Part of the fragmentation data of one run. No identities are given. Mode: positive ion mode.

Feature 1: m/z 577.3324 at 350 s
mz,intensity
193.085,411
267.154,243
276.125,212
291.153,256
291.191,243
311.219,233
321.235,215
355.242,235
367.201,256
391.253,223
415.242,266
575.303,334
575.358,538
577.328,999

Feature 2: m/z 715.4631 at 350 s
mz,intensity
223.132,324
227.126,379
245.223,296
293.208,300
295.234,351
453.353,362
456.350,317
539.362,320
597.350,396
679.417,407
681.383,296
696.423,313
712.386,327
713.400,999

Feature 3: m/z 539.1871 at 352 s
mz,intensity
165.126,59
177.165,68
189.111,60
229.150,63
261.182,59
295.150,73
336.193,64
393.228,56
522.345,72
523.319,60
537.294,72
537.331,79
537.369,80
539.191,999

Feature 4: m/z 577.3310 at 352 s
mz,intensity
151.114,142
165.096,226
187.115,153
211.152,148
261.105,345
267.159,172
275.127,613
283.154,149
309.198,172
361.193,213
435.242,199
559.291,267
575.317,656
577.337,999

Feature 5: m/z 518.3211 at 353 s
mz,intensity
97.103,222
124.086,206
143.113,265
184.073,262
215.145,220
313.276,230
363.255,233
459.252,246
459.306,201
515.327,236
515.367,270
516.293,292
516.371,351
518.326,999

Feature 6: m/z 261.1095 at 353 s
mz,intensity
110.097,33
165.029,125
183.097,122
202.068,100
243.178,94
243.202,30
244.214,94
261.109,999

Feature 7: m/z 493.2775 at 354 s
mz,intensity
105.069,183
113.059,142
136.087,183
143.105,262
153.088,210
184.071,999
277.141,204
393.265,161
473.242,150
477.317,232
490.280,140
491.296,206
491.372,142
493.276,550

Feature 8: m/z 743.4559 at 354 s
mz,intensity
193.121,490
227.129,999
275.201,444
289.175,440
293.209,463
309.212,440
397.222,589
415.228,616
416.237,659
417.218,475
553.351,459
589.341,486
741.425,628
743.454,574

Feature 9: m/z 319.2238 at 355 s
mz,intensity
173.101,41
221.023,46
228.874,11
243.106,49
247.159,32
257.188,24
281.182,18
287.088,33
299.248,37
301.209,75
302.222,27
317.214,128
319.221,999

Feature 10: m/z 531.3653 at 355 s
mz,intensity
93.068,100
111.081,154
233.076,156
245.142,112
249.143,133
357.229,119
358.217,100
377.233,106
415.274,448
417.294,151
457.295,130
473.314,100
529.343,589
531.362,999

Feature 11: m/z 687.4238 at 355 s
mz,intensity
211.145,268
213.123,276
227.168,276
277.184,259
295.242,250
481.294,440
500.301,271
503.326,262
667.398,256
669.391,383
684.394,285
685.373,357
685.428,999
687.415,717

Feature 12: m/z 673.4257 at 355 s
mz,intensity
187.151,513
197.139,451
209.143,420
227.170,482
259.175,470
295.189,455
467.324,525
483.309,490
485.327,999
486.324,459
653.408,587
655.441,645
671.378,595
671.435,797

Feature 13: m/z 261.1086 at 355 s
mz,intensity
165.126,65
184.099,21
227.125,62
244.210,67
245.177,76
245.218,55
245.233,85
261.111,999

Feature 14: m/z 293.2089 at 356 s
mz,intensity
105.068,130
108.059,144
151.121,178
157.104,149
161.105,120
191.140,118
211.167,120
233.120,238
257.182,118
275.202,557
277.212,202
279.227,125
291.151,142
293.207,999

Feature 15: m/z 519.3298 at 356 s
mz,intensity
239.119,186
266.195,156
275.156,279
279.200,139
308.155,131
388.259,161
457.323,139
501.340,215
503.344,160
516.373,156
517.261,184
517.316,448
517.343,410
519.324,999

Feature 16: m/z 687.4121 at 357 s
mz,intensity
96.052,431
167.110,412
227.131,546
239.063,381
309.162,403
343.216,403
345.201,417
389.196,752
391.248,445
499.304,371
670.443,467
671.427,568
684.433,513
685.406,999

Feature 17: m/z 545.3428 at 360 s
mz,intensity
177.083,199
180.152,151
245.141,175
253.100,196
308.149,157
329.200,174
355.241,253
357.241,305
431.288,177
467.339,185
473.333,161
483.317,183
543.326,332
545.340,999

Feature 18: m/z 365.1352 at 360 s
mz,intensity
363.250,136
365.134,999

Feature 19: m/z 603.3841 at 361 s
mz,intensity
230.140,273
245.136,337
259.145,291
289.110,414
292.193,267
301.216,285
347.180,291
401.254,263
403.231,279
410.243,245
461.286,285
515.352,300
585.392,242
601.358,999

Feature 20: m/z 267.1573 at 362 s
mz,intensity
93.067,66
110.060,82
119.081,75
121.103,61
123.036,50
171.070,101
191.148,94
197.192,97
209.158,90
233.180,69
236.177,60
250.191,102
250.220,57
267.154,999

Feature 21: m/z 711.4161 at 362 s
mz,intensity
213.107,207
223.139,225
227.127,242
236.167,225
266.082,215
337.114,245
495.323,197
557.342,227
691.444,237
693.444,205
708.451,257
709.375,412
709.421,377
711.406,999

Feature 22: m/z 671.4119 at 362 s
mz,intensity
109.064,183
205.121,251
213.095,178
237.122,247
241.149,200
245.157,208
285.166,191
331.152,191
447.292,256
465.324,236
485.279,187
625.398,247
669.399,733
671.417,999

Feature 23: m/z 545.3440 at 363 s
mz,intensity
141.089,383
189.110,329
191.105,278
233.152,342
235.094,315
327.116,288
337.188,278
371.228,396
387.235,295
403.247,288
431.277,383
473.284,284
487.326,322
543.329,999

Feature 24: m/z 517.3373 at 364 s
mz,intensity
137.097,179
166.054,218
189.158,167
197.150,203
207.101,191
229.108,172
245.144,210
263.233,390
301.173,172
329.235,242
457.291,242
499.321,438
515.291,360
515.368,999

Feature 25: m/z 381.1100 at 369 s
mz,intensity
173.135,130
175.111,178
196.094,66
217.188,114
218.198,180
222.049,126
223.133,120
249.145,105
251.201,136
267.160,95
277.176,68
286.104,93
301.106,85
381.107,999

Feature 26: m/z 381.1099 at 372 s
mz,intensity
109.064,94
133.102,112
141.121,102
157.092,79
163.075,80
203.102,63
206.152,89
224.019,89
225.151,68
233.193,87
263.162,107
264.205,89
366.220,77
381.108,999

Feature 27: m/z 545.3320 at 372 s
mz,intensity
189.164,224
213.113,483
215.126,195
227.126,419
241.154,241
324.272,168
345.210,368
357.227,270
371.235,647
383.207,479
384.218,290
401.217,999
527.320,401
543.333,206

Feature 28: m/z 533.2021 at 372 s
mz,intensity
111.080,160
159.115,140
177.111,189
183.142,281
209.081,144
213.126,191
251.149,133
290.218,131
329.229,162
361.213,146
365.143,156
481.356,144
530.324,217
531.360,999

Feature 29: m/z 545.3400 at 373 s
mz,intensity
85.101,680
95.083,624
133.084,525
166.091,422
188.099,408
249.141,403
251.125,859
269.188,441
297.207,459
317.212,629
345.208,516
346.208,436
462.264,483
543.330,999

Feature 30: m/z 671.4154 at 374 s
mz,intensity
97.064,257
159.116,375
163.077,359
217.113,235
245.154,312
302.217,224
357.211,304
397.256,260
429.275,284
467.312,869
481.291,273
485.323,439
669.428,999
671.425,936

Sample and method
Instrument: maXis
This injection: run type: blank
Data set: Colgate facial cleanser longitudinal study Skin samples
